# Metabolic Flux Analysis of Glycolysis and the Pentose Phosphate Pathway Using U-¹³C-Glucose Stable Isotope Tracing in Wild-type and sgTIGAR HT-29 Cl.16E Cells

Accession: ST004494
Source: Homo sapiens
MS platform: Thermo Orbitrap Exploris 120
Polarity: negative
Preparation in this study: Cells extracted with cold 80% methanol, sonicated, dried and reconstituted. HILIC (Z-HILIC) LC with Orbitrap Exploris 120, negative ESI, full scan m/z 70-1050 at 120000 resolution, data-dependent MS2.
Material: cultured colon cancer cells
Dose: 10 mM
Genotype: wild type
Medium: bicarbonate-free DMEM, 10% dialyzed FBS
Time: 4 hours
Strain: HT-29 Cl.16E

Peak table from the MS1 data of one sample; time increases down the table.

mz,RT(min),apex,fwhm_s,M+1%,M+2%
125.9653,5.41,4.9e5,3,-,-
143.9758,5.41,4.5e5,3,-,-
78.9590,5.41,3.7e5,3,-,-
84.9387,5.41,2.5e5,4,-,-
294.9935,5.41,2.5e5,4,-,-
486.0331,5.41,2.4e5,2,-,-
310.0349,5.41,2.1e5,2,-,-
272.0541,5.41,2.7e5,2,-,-
307.1147,5.41,1.4e6,3,11,-
133.0143,5.41,1.0e6,2,-,-
154.0122,5.41,4.2e5,4,14,-
168.9894,5.41,3.2e5,9,-,-
156.0189,5.41,1.9e5,3,-,-
236.0153,5.42,4.4e5,5,16,-
328.0455,5.42,4.1e5,3,26,29
280.1038,5.42,4.1e5,3,15,-
134.8947,5.42,5.2e5,4,-,-
323.0287,5.42,4.9e5,3,-,-
238.0220,5.42,2.2e5,5,-,-
217.0078,5.43,8.6e5,2,11,-
219.0146,5.43,3.6e5,2,-,-
220.0179,5.43,2.8e5,2,-,-
655.2815,5.43,2.5e5,3,-,-
644.2446,5.43,5.9e5,3,18,17
357.1038,5.43,4.4e5,4,18,-
632.2043,5.43,3.3e5,3,28,8
233.0690,5.43,2.2e5,2,-,-
231.0235,5.43,1.8e5,2,-,-
318.0184,5.43,1.7e5,5,-,-
154.0622,5.45,4.0e5,6,8,-
310.0770,5.45,3.8e5,2,11,-
243.0623,5.47,3.0e5,2,10,-
112.0517,5.47,4.0e5,6,-,-
257.0780,5.47,2.2e5,2,-,-
135.0407,5.48,3.3e5,1,-,-
284.0332,5.48,1.7e5,3,-,-
201.0255,5.49,1.6e6,6,-,-
334.1257,5.49,7.6e5,3,16,-
116.9725,5.49,2.2e5,4,-,-
116.9286,5.50,7.7e5,6,-,-
134.8947,5.50,3.4e5,2,-,-
223.0200,5.50,2.4e5,8,-,-
168.9894,5.51,2.4e5,2,-,-
143.9915,5.51,5.3e5,5,-,-
387.0262,5.52,2.7e5,7,14,-
305.0231,5.52,3.6e5,8,-,-
73.0295,5.53,1.3e6,1,-,-
201.0255,5.54,1.6e6,2,-,-
194.9059,5.54,1.2e6,9,-,-
75.0362,5.54,5.5e5,1,-,-
96.9696,5.54,2.0e5,9,-,-
174.0408,5.55,1.2e6,2,8,15
74.0248,5.55,1.8e5,2,-,-
143.9915,5.55,5.3e5,2,-,-
120.0294,5.56,1.5e6,2,-,-
75.0362,5.56,1.4e6,2,-,-
74.0329,5.56,9.8e5,2,-,-
121.0328,5.56,8.4e5,2,-,-
99.0088,5.56,8.1e5,2,7,30
76.0396,5.56,6.6e5,2,-,-
174.0165,5.56,2.8e5,3,-,-
221.0043,5.56,2.2e5,2,9,-
239.1150,5.57,2.4e5,3,-,-
96.9696,5.57,2.3e5,1,-,-
258.0385,5.58,9.1e5,2,10,-
171.0064,5.58,5.2e5,2,-,-
111.0088,5.58,1.3e6,2,-,-
343.0911,5.58,6.2e5,1,-,-
195.0330,5.58,4.0e5,1,-,-
243.0275,5.58,3.2e5,1,-,-
88.0404,5.58,3.1e5,5,-,-
663.0817,5.58,2.6e5,4,-,-
136.8917,5.58,2.5e5,4,-,-
74.0247,5.58,2.2e5,2,-,-
87.0087,5.58,1.9e5,3,-,-
112.0517,5.59,5.4e5,4,-,-
113.0155,5.59,3.6e5,2,-,-
710.0608,5.59,2.4e5,3,-,-
201.0255,5.59,1.9e6,6,-,-
639.0929,5.59,1.0e6,2,-,-
645.5689,5.59,2.8e5,1,80,-
174.9884,5.59,2.3e5,2,-,-
633.5739,5.59,1.7e5,2,-,-
306.5470,5.60,1.2e6,2,-,-
633.0729,5.60,1.1e6,2,-,-
640.0965,5.60,7.4e5,2,-,-
302.5335,5.60,7.4e5,2,27,-
309.0553,5.60,7.0e5,2,35,-
705.9995,5.60,5.4e5,1,19,-
634.5778,5.60,4.0e5,2,62,50
305.0417,5.60,3.8e5,2,-,-
719.0421,5.60,3.6e5,1,-,-
637.5880,5.60,3.5e5,2,-,-
644.0296,5.60,3.0e5,3,-,-
712.0197,5.60,2.9e5,1,-,-
216.9846,5.60,2.4e5,1,-,-
718.0867,5.60,2.4e5,4,-,-
690.0714,5.60,2.2e5,1,-,-
507.0906,5.60,2.2e5,2,-,-
953.1212,5.60,2.1e5,2,57,-
